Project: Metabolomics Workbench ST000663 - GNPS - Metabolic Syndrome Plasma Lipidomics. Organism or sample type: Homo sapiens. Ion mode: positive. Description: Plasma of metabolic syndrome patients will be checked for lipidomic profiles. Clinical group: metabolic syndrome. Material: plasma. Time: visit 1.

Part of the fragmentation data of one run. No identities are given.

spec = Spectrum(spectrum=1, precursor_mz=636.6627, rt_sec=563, peak_list={636.6594: 999, 618.6519: 350, 268.3003: 275, 368.3890: 87, 286.3144: 38, 601.5127: 16, 619.6063: 14, 619.5098: 9})

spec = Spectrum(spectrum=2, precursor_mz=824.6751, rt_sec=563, peak_list={824.6695: 999, 806.7256: 225, 806.7528: 215, 601.5125: 210, 264.2673: 200, 742.6043: 155, 502.5019: 131, 764.5609: 112, 551.4746: 97, 807.6810: 84})

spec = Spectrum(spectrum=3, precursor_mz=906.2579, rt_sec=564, peak_list={906.2562: 999, 429.0888: 180, 355.0690: 117, 341.0188: 41, 281.0508: 34, 221.0844: 30, 503.1047: 20, 295.1024: 15, 589.4814: 11, 591.4997: 10})

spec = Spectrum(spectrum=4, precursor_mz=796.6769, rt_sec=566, peak_list={620.5167: 999, 707.6216: 276, 184.0738: 72, 649.6243: 65, 578.5219: 54, 518.4594: 50, 619.5197: 41, 102.1280: 40, 88.1126: 33, 620.5743: 27})

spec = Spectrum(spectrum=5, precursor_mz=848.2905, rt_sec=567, peak_list={848.2876: 999, 221.0844: 141, 223.0848: 132, 297.0989: 125, 760.5854: 91, 222.0929: 75, 295.1018: 70, 831.2886: 59, 371.1235: 55, 843.6461: 54})

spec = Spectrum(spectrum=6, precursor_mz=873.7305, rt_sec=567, peak_list={873.7357: 999, 786.6025: 542, 767.6229: 69, 578.5162: 66, 184.0715: 66, 102.1278: 53, 772.6139: 48, 616.5034: 43, 599.5020: 40, 547.4623: 36})

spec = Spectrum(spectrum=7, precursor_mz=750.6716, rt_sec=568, peak_list={750.6685: 999, 88.1136: 219, 453.3907: 102, 477.3920: 102, 575.4996: 102, 549.4854: 29, 451.3756: 17, 479.4084: 15, 491.4045: 14, 561.4859: 14})

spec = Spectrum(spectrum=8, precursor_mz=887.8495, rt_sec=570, peak_list={786.5950: 999, 870.7104: 796, 887.8492: 638, 828.6860: 580, 575.4897: 389, 870.7603: 252, 457.3656: 244, 578.5133: 208, 590.4786: 201, 614.4699: 190})

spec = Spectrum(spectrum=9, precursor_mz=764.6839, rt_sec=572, peak_list={764.6753: 999, 493.4258: 372, 547.4704: 269, 521.4563: 231, 519.4408: 203, 465.3925: 155, 575.5043: 87, 467.4101: 79, 491.4074: 53, 579.5274: 40})

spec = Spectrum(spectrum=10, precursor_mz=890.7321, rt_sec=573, peak_list={617.5118: 999, 591.4957: 902, 577.5164: 416, 575.5018: 367, 873.7445: 361, 593.5103: 267, 603.5322: 253, 595.4702: 202, 597.4871: 142, 593.4628: 74})

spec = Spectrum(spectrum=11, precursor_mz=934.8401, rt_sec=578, peak_list={623.5017: 999, 917.7288: 369, 625.5196: 321, 88.1137: 317, 898.7424: 106, 613.4751: 100, 633.4983: 88, 874.5760: 86, 917.6859: 78, 102.1287: 75})

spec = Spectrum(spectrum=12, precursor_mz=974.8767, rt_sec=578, peak_list={974.8702: 999, 102.1286: 119, 914.6641: 19, 930.6132: 18, 88.1143: 17, 956.8517: 12, 939.7630: 12, 939.8149: 12, 219.1737: 11, 806.6107: 11})

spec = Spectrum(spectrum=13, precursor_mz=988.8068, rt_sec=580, peak_list={988.8057: 999, 953.7631: 624, 88.1134: 132, 971.7429: 122, 907.5046: 118, 597.4830: 110, 986.7044: 106, 925.5311: 102, 595.4617: 82, 956.7148: 78})

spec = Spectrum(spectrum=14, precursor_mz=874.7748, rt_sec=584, peak_list={874.7712: 999, 787.5990: 526, 102.1291: 312, 786.5906: 106, 577.5134: 96, 601.5181: 89, 857.6846: 71, 689.6590: 47, 871.9352: 43, 88.1135: 42})

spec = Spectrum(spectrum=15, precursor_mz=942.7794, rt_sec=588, peak_list={621.4849: 999, 623.5019: 774, 597.4858: 607, 925.7258: 437, 645.4854: 278, 647.5012: 219, 337.2738: 196, 287.2373: 58, 269.2261: 56, 203.1795: 54})

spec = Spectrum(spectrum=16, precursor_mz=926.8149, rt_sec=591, peak_list={926.8074: 999, 102.1289: 282, 599.5067: 63, 597.4907: 51, 621.4996: 40, 429.3695: 24, 909.7483: 22, 617.5264: 21, 88.1135: 19, 430.3706: 19})

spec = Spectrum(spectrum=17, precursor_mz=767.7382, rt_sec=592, peak_list={494.4275: 999, 578.5213: 588, 522.4585: 582, 493.4247: 563, 550.4900: 533, 468.4117: 502, 496.4432: 378, 467.4090: 344, 521.4548: 277, 524.4739: 228})

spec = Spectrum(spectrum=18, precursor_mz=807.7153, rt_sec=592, peak_list={807.7133: 999, 59.0641: 118, 789.7853: 45, 184.0726: 34, 548.4800: 26, 534.4542: 19, 547.4548: 18, 508.4370: 16, 578.5079: 16, 510.4640: 14})

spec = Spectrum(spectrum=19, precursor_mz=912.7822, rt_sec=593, peak_list={912.7711: 999, 601.5153: 401, 603.5325: 385, 895.7333: 149, 88.1135: 94, 577.5142: 75, 625.5125: 50, 575.5045: 28, 613.4778: 25, 599.4978: 21})

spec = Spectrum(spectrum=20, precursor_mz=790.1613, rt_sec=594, peak_list={490.4988: 999, 492.5179: 904, 184.0732: 483, 772.7566: 376, 492.4976: 245, 772.7776: 205, 252.2702: 192, 337.2787: 135, 492.5392: 109})

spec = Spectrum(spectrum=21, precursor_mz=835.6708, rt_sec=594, peak_list={835.6744: 999, 818.7106: 76, 797.6640: 59, 715.4564: 42, 606.5409: 38, 578.5217: 30, 184.0736: 21, 562.4490: 21, 59.0631: 21, 818.6675: 8})

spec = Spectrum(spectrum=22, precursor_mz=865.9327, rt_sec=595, peak_list={578.5187: 999, 577.5134: 876, 88.1136: 829, 592.5059: 656, 553.5076: 568, 552.5037: 567, 830.7003: 567, 848.7297: 515, 579.5265: 463, 605.5351: 458})

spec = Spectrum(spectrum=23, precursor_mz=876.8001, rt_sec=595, peak_list={876.7927: 999, 102.1287: 471, 789.6071: 36, 575.5001: 31, 874.6935: 25, 859.6754: 24, 603.5261: 16, 184.0737: 15, 789.6403: 11, 577.5133: 11})

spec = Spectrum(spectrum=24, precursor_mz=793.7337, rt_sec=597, peak_list={520.4426: 999, 576.5045: 721, 496.4421: 698, 519.4391: 546, 548.4738: 531, 495.4390: 496, 578.5194: 438, 522.4578: 295, 575.4986: 278, 494.4258: 251})

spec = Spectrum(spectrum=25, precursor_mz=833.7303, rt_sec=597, peak_list={833.7201: 999, 545.4580: 194, 521.4529: 187, 573.4838: 164, 601.5178: 160, 575.5015: 149, 547.4734: 149, 519.4402: 128, 523.4689: 85, 549.4854: 44})

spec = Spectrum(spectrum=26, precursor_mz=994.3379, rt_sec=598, peak_list={994.3303: 999, 369.1247: 209, 221.0847: 183, 295.1033: 81, 239.0968: 44, 230.2449: 29, 88.1104: 13})

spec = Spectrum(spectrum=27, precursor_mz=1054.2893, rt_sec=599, peak_list={1054.2919: 999, 184.0723: 383, 355.0698: 195, 429.0831: 90, 771.6669: 68, 185.0748: 63, 221.0845: 62, 281.0510: 56, 771.6364: 42, 445.3621: 39})

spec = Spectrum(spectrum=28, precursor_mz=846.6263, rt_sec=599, peak_list={548.4738: 999, 549.4789: 908, 601.5084: 678, 600.5047: 628, 547.4667: 543, 829.7147: 523, 574.4904: 315, 575.4949: 295, 573.4812: 293, 550.4895: 269})

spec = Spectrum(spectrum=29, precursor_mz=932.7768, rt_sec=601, peak_list={932.7655: 999, 587.5023: 176, 850.6965: 132, 915.7468: 56, 611.5042: 55, 635.5016: 33, 914.8361: 31, 647.5037: 30, 623.5134: 19, 599.5029: 13})

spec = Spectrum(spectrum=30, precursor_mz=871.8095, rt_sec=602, peak_list={574.4879: 999, 854.7271: 948, 573.4854: 796, 600.5039: 792, 576.5038: 696, 598.4895: 627, 599.5012: 495, 575.5010: 471, 597.4865: 357, 572.4742: 307})

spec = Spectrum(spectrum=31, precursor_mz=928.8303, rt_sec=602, peak_list={928.8259: 999, 102.1284: 380, 603.5284: 51, 911.7235: 23, 88.1124: 16, 911.7548: 13, 893.8301: 10, 911.6758: 10, 648.6137: 9, 60.0822: 8})

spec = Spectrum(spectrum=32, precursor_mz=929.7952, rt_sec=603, peak_list={102.1286: 999, 103.1313: 91, 912.7256: 72, 88.1134: 39, 60.0848: 26, 832.5306: 21, 926.7804: 21, 762.5095: 19, 836.5237: 17, 573.4874: 16})

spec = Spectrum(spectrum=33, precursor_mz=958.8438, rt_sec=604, peak_list={876.7102: 999, 102.1286: 176, 88.1135: 91, 941.8088: 85, 639.5323: 85, 875.7050: 72, 103.1317: 62, 599.4902: 43, 613.5115: 40, 926.7889: 40})

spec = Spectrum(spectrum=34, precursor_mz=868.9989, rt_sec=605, peak_list={523.4695: 999, 595.4708: 327, 623.4998: 221, 851.7128: 200, 547.4695: 83, 311.2352: 66, 313.2755: 54, 549.4832: 49, 571.4705: 48, 293.2280: 48})

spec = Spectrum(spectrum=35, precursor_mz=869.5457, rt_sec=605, peak_list={523.4695: 999, 524.4659: 449, 575.5135: 316, 782.5622: 291, 599.5076: 271, 571.4753: 265, 573.4804: 249, 596.4750: 237, 595.4634: 220, 624.4946: 190})

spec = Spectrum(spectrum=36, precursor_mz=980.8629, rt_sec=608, peak_list={980.8591: 999, 102.1290: 402, 963.7280: 191, 291.2296: 17, 945.8016: 11, 655.5056: 11, 60.0839: 10, 430.3771: 9, 429.3707: 8, 599.5007: 7})

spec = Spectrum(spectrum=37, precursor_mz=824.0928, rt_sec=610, peak_list={549.4780: 999, 550.4830: 878, 577.5095: 788, 578.5129: 777, 525.4785: 748, 524.4717: 657, 526.4801: 553, 523.4651: 496, 548.4750: 493, 576.5046: 359})

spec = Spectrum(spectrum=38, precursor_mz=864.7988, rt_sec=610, peak_list={864.7916: 999, 577.5197: 391, 551.5038: 356, 88.1138: 355, 605.5491: 192, 847.7452: 182, 579.5353: 176, 591.5047: 97, 563.5114: 81, 601.5146: 81})

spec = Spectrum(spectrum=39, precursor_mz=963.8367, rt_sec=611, peak_list={903.6686: 999, 927.6935: 402, 59.0637: 257, 576.5036: 118, 946.8537: 114, 525.5137: 85, 946.6735: 76, 902.6576: 74, 902.7042: 74, 369.3531: 71})

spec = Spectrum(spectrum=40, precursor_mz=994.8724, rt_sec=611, peak_list={88.1134: 999, 429.3697: 812, 445.3663: 717, 430.3809: 690, 116.1439: 461, 517.4805: 362, 533.4869: 142, 430.4031: 85, 517.5139: 85, 977.6561: 74})

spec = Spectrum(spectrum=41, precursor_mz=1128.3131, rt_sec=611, peak_list={1128.3158: 999, 355.0724: 139, 429.0941: 135, 429.0778: 64, 281.0526: 61, 847.7722: 56, 872.7947: 34, 846.7368: 33, 299.0589: 33, 577.1296: 33})

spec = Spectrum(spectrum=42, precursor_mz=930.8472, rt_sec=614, peak_list={930.8422: 999, 102.1286: 570, 927.7381: 25, 60.0834: 12, 927.8516: 10, 74.0981: 6, 898.7206: 6})

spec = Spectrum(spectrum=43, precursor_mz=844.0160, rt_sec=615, peak_list={523.4665: 999, 544.5424: 978, 546.5604: 735, 826.7900: 678, 756.5443: 601, 535.4623: 586, 521.4626: 499, 509.4651: 414, 549.4977: 307, 841.0172: 304})

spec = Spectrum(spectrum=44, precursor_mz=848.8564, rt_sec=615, peak_list={575.4944: 999, 574.4897: 755, 551.4954: 559, 550.4897: 459, 577.5095: 431, 576.5053: 373, 549.4810: 361, 553.5083: 334, 552.5056: 328, 831.7315: 296})

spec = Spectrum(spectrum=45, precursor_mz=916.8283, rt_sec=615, peak_list={916.8251: 999, 88.1135: 245, 605.5472: 239, 899.7650: 44, 603.5299: 34, 615.4964: 10, 617.5065: 8, 601.5229: 7, 59.0636: 6, 898.8585: 5})

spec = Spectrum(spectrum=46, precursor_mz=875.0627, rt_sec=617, peak_list={577.5082: 999, 601.5088: 958, 576.5044: 915, 600.5055: 813, 857.7468: 793, 575.4965: 691, 579.5242: 429, 578.5203: 400, 574.4894: 382, 599.5023: 255})

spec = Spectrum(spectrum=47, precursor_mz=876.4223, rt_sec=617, peak_list={577.5073: 999, 578.5150: 868, 601.5122: 844, 576.5040: 820, 602.5135: 714, 575.4917: 517, 858.7527: 465, 600.5034: 451, 579.5204: 400, 580.5276: 234})

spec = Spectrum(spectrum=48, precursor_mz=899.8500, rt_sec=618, peak_list={602.5196: 999, 882.7589: 964, 600.5046: 949, 601.5167: 772, 599.5014: 707, 604.5361: 469, 626.5217: 280, 603.5349: 278, 576.5060: 231, 864.7495: 165})

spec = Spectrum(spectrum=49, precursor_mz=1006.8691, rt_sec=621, peak_list={1006.8784: 999, 102.1290: 176, 830.7153: 91, 848.7567: 70, 848.7798: 55, 577.5110: 38, 100.1151: 20, 88.1118: 20, 692.4439: 19, 601.5439: 17})

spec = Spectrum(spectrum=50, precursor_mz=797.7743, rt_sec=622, peak_list={524.4741: 999, 523.4715: 577, 552.5046: 493, 551.5026: 215, 496.4420: 59, 580.5361: 52, 495.4356: 43, 579.5330: 24, 239.2361: 14})

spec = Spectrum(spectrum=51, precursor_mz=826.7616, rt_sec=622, peak_list={826.7631: 999, 552.4954: 303, 553.5010: 233, 551.4925: 211, 526.4788: 170, 580.5236: 165, 525.4739: 128, 581.5271: 122, 554.5184: 115, 550.4905: 110})

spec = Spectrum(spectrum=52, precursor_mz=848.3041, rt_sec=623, peak_list={575.5021: 999, 549.4863: 690, 577.5176: 400, 551.5026: 358, 603.5326: 182, 831.7445: 35, 313.2740: 15, 547.4719: 15, 263.2361: 13, 239.2374: 13})

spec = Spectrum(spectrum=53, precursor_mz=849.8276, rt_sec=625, peak_list={576.5043: 999, 575.5013: 769, 552.5044: 665, 550.4897: 565, 551.5018: 515, 578.5195: 434, 549.4871: 396, 577.5170: 261, 604.5369: 221, 603.5331: 90})

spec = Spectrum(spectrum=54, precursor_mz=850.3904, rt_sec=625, peak_list={576.5052: 999, 552.5050: 467, 575.5018: 456, 550.4899: 304, 551.5011: 256, 578.5204: 209, 577.5130: 168, 549.4866: 155, 604.5362: 85, 553.5082: 33})

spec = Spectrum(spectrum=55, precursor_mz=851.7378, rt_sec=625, peak_list={577.5092: 999, 578.5123: 870, 576.5060: 600, 552.5002: 506, 553.5099: 471, 551.4970: 359, 554.5126: 292, 550.4907: 192, 579.5259: 184, 580.5280: 139})

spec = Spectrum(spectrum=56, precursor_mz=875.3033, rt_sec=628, peak_list={601.5161: 999, 575.5002: 882, 577.5156: 858, 857.7569: 151, 603.5313: 97, 602.5258: 48, 263.2370: 47, 576.5068: 45, 578.5224: 42, 573.4871: 38})

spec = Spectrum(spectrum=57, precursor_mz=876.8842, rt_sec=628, peak_list={603.5241: 999, 577.5103: 987, 602.5212: 908, 576.5052: 855, 579.5237: 820, 578.5204: 809, 575.5013: 347, 601.5181: 304, 859.7637: 288, 605.5388: 81})

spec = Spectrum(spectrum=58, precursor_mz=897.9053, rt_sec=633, peak_list={589.5229: 999, 88.1126: 809, 563.5040: 790, 810.5981: 773, 565.5135: 577, 575.5095: 543, 600.6047: 450, 577.5148: 433, 603.5392: 326, 600.5049: 326})

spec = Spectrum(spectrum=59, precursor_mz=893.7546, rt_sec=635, peak_list={893.7502: 999, 591.5292: 111, 601.5121: 96, 589.5152: 94, 575.5005: 38, 806.5790: 27, 551.5017: 25, 59.0634: 24, 828.6614: 21, 577.5099: 20})

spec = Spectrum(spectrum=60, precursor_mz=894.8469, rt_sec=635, peak_list={894.8372: 999, 88.1135: 310, 578.5212: 44, 859.7114: 27, 577.5186: 22, 596.5800: 19, 59.0641: 18, 847.6554: 14, 552.5003: 13, 891.9524: 12})

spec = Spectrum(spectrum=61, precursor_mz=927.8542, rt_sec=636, peak_list={606.5515: 999, 910.7889: 860, 628.5346: 700, 605.5490: 548, 654.5507: 502, 626.5204: 496, 578.5200: 369, 627.5322: 324, 625.5165: 264, 577.5181: 233})

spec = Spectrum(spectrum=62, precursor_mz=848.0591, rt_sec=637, peak_list={576.4922: 999, 760.5917: 956, 573.4886: 664, 577.5306: 222, 549.5043: 217})

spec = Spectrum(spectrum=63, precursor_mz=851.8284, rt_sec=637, peak_list={578.5195: 999, 552.5045: 693, 577.5168: 679, 551.5016: 457, 550.4893: 89, 580.5349: 51, 549.4855: 48, 606.5515: 44, 834.7597: 30, 579.5311: 26})

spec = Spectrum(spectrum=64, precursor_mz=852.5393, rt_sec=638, peak_list={578.5200: 999, 552.5048: 575, 577.5175: 463, 579.5238: 297, 551.5012: 286, 553.5068: 146, 550.4921: 50, 580.5319: 31, 549.4848: 23, 239.2371: 19})

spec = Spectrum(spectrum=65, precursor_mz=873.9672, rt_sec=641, peak_list={576.5103: 999, 600.5046: 649, 575.5050: 522, 786.5959: 460, 856.7434: 407, 599.4975: 293, 574.5884: 233, 574.4840: 231, 578.5306: 194, 758.5652: 166})

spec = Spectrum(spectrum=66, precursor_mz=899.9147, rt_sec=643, peak_list={600.4954: 999, 602.5212: 848, 602.6111: 709, 812.6100: 694, 578.5204: 545, 600.6135: 361, 626.5294: 340, 252.2799: 288, 599.5049: 249, 899.9037: 204})

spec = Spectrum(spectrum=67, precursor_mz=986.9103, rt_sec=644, peak_list={986.9062: 999, 102.1282: 213, 603.5287: 104, 605.5460: 68, 601.5161: 62, 88.1141: 28, 885.7661: 15, 969.6368: 12, 629.5388: 10, 607.5684: 9})

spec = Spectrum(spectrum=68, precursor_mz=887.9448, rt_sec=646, peak_list={590.5583: 999, 588.5361: 736, 870.8694: 606, 588.6109: 529, 870.7872: 457, 602.5228: 411, 587.5251: 330, 786.6137: 319, 589.5583: 230, 588.5588: 219})

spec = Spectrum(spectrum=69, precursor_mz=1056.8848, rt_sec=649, peak_list={391.2837: 999, 1056.8927: 198, 149.0227: 101, 279.1592: 67, 369.3511: 50, 408.3091: 49, 195.0356: 34, 261.1485: 34, 666.6106: 33, 167.0336: 32})

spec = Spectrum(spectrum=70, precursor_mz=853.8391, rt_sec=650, peak_list={580.5358: 999, 552.5050: 557, 579.5333: 459, 551.5009: 309, 608.5655: 25, 239.2369: 12, 607.5660: 10})

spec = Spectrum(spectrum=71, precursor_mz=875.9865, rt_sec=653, peak_list={602.5181: 999, 578.5210: 799, 576.5019: 761, 577.5165: 445, 575.5004: 400, 601.5167: 295, 788.5999: 167, 858.7859: 136, 602.6238: 102, 788.6395: 94})

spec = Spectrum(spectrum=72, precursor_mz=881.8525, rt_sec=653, peak_list={608.5610: 999, 580.5303: 874, 579.5253: 871, 607.5547: 823, 581.5382: 635, 582.5414: 496, 578.5215: 342, 606.5538: 340, 577.5186: 211, 552.5026: 202})

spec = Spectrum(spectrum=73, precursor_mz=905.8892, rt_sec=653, peak_list={606.5515: 999, 604.5372: 911, 605.5491: 717, 603.5332: 630, 608.5682: 298, 607.5663: 165, 632.5684: 165, 888.8077: 88, 578.5214: 82, 631.5651: 74})

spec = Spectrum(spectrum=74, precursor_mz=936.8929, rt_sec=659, peak_list={936.8885: 999, 88.1127: 132, 591.5725: 58, 830.7081: 51, 919.7650: 31, 651.5338: 21, 605.5626: 19, 623.5048: 16, 619.5476: 16, 369.3453: 15})

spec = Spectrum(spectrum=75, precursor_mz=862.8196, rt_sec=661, peak_list={589.5528: 999, 862.8176: 705, 563.5367: 625, 565.5520: 375, 845.7892: 147, 577.5159: 145, 575.4995: 86, 561.5211: 62, 603.5345: 58, 591.5695: 46})

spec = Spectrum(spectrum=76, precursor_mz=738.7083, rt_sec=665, peak_list={88.1130: 999, 703.5839: 309, 721.4683: 196, 439.3750: 138, 658.5141: 112, 521.4352: 100, 721.5706: 98, 721.4986: 78, 721.6010: 78, 465.3906: 63})

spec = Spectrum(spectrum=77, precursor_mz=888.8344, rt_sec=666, peak_list={888.8265: 999, 591.5683: 476, 589.5546: 414, 603.5345: 181, 615.5686: 168, 871.8101: 157, 601.5165: 117, 787.6042: 86, 593.5822: 83, 617.5830: 72})

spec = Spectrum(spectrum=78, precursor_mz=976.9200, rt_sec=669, peak_list={976.9165: 999, 88.1128: 152, 88.1207: 83, 59.0625: 52, 420.9673: 9})

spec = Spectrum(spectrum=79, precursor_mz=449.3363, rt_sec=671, peak_list={59.0625: 999, 449.3333: 376})

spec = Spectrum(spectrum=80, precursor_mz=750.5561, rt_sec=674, peak_list={750.5599: 999, 88.1146: 170, 341.0994: 30, 390.2760: 22, 733.5178: 15})

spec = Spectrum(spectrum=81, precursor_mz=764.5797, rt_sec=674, peak_list={764.5701: 999, 579.5375: 329, 102.1287: 122, 579.5763: 44, 88.1145: 39, 459.3074: 30, 186.0787: 19})

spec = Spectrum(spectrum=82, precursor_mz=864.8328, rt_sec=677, peak_list={591.5691: 999, 864.8328: 733, 565.5514: 729, 563.5389: 204, 577.5187: 190, 847.8094: 164, 579.5366: 62, 593.5832: 34, 605.5450: 30, 549.4830: 18})

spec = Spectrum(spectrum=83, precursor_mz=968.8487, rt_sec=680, peak_list={968.8594: 999, 671.6310: 284, 669.6155: 132, 951.8619: 89, 671.5687: 70, 951.8939: 46, 599.5015: 33, 601.5249: 32, 673.6539: 23, 603.5322: 22})

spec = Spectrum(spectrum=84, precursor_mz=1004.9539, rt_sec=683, peak_list={1004.9451: 999, 88.1135: 132, 577.4796: 36, 352.3525: 29, 703.6695: 13, 701.6400: 9})

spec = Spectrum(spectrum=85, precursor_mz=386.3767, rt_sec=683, peak_list={369.3497: 999, 147.1156: 163, 257.2250: 93, 161.1303: 86, 175.1440: 77, 163.1478: 74, 135.1206: 66, 109.1046: 65, 149.1343: 62, 135.1139: 59})

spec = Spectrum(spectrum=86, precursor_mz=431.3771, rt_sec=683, peak_list={431.3756: 999, 165.0952: 695, 164.1284: 388, 413.3657: 205, 167.0696: 131, 353.1324: 127, 89.1152: 95, 88.1184: 32})

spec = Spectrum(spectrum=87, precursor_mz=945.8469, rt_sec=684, peak_list={945.8490: 999, 648.5786: 877, 647.5760: 424, 647.6251: 44, 650.6019: 32, 672.6090: 28, 646.5557: 28, 538.4846: 25, 215.1773: 19, 674.5943: 14})

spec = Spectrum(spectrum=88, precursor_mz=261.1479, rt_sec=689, peak_list={98.9765: 999, 141.0053: 237, 99.9791: 218, 201.0037: 174, 140.0004: 163, 159.0316: 155, 178.0100: 143, 141.0448: 137, 158.9964: 135, 201.0685: 109})

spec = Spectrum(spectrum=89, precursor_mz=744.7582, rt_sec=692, peak_list={744.7605: 999, 727.7336: 902, 447.4898: 435, 603.5375: 389, 184.0721: 293, 615.6062: 128, 464.5279: 95, 597.4319: 60, 298.2745: 53, 111.1158: 52})

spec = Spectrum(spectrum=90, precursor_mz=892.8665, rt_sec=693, peak_list={619.6022: 999, 892.8640: 929, 593.5850: 801, 591.5678: 234, 577.5171: 179, 875.8372: 171, 827.6576: 169, 647.6313: 150, 621.6167: 146, 857.7161: 95})

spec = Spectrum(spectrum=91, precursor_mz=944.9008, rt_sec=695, peak_list={944.8873: 999, 647.6300: 676, 645.6165: 568, 671.6288: 385, 927.8666: 184, 601.5217: 118, 369.3491: 74, 575.5076: 50, 673.6532: 49, 603.5308: 41})

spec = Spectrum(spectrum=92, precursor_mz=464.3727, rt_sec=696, peak_list={74.0986: 999, 447.1133: 891, 464.3792: 574, 341.0186: 429, 429.0959: 356, 88.1148: 315, 149.0213: 257, 429.3932: 214, 343.0122: 191, 447.3330: 164})

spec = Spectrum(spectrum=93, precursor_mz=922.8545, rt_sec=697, peak_list={922.8442: 999, 649.5906: 368, 624.5826: 363, 625.5846: 297, 370.3557: 106, 369.3620: 76, 905.7355: 75, 623.5647: 68, 575.4935: 66, 369.3444: 53})

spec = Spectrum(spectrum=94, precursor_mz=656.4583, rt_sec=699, peak_list={591.3726: 999, 309.0479: 621, 656.4612: 366, 327.0555: 353, 639.4178: 309, 439.3690: 289, 621.4331: 259, 596.2596: 229, 579.3374: 200, 549.2966: 195})

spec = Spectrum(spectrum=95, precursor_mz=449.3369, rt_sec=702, peak_list={59.0632: 999, 449.3396: 870, 408.1306: 83, 389.0117: 81, 388.9699: 65, 290.9133: 56, 362.9589: 47, 149.0500: 40, 241.0616: 26, 150.0233: 25})

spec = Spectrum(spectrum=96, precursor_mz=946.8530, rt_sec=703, peak_list={946.8609: 999, 649.5891: 921, 647.5761: 237, 369.3522: 137, 623.5776: 51, 929.8377: 51, 673.6460: 48, 367.3313: 34, 647.6290: 32, 561.4932: 25})

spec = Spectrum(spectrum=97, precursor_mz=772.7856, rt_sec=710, peak_list={755.7647: 999, 772.7902: 881, 475.5229: 496, 492.5388: 72, 643.6331: 64, 184.0702: 62, 298.2729: 58, 571.6215: 54, 139.1454: 48, 125.1310: 33})

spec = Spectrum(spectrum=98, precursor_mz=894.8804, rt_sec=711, peak_list={621.6165: 999, 593.5887: 200, 859.7177: 195, 847.6787: 158, 877.7104: 151, 537.5287: 73, 565.5526: 55, 264.2710: 53, 599.5146: 53, 551.4905: 45})

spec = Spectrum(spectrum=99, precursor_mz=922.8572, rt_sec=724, peak_list={922.8558: 999, 623.5756: 747, 649.5887: 538, 369.3513: 268, 905.7690: 66, 905.8253: 58, 601.5220: 52, 537.4887: 46, 532.4338: 43, 519.4766: 43})

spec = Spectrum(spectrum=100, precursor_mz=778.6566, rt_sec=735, peak_list={743.6185: 999, 778.6555: 813, 761.6275: 274, 491.3385: 186, 473.3275: 173, 221.0487: 110, 237.0414: 88, 369.3507: 59, 479.3038: 57, 489.3233: 42})
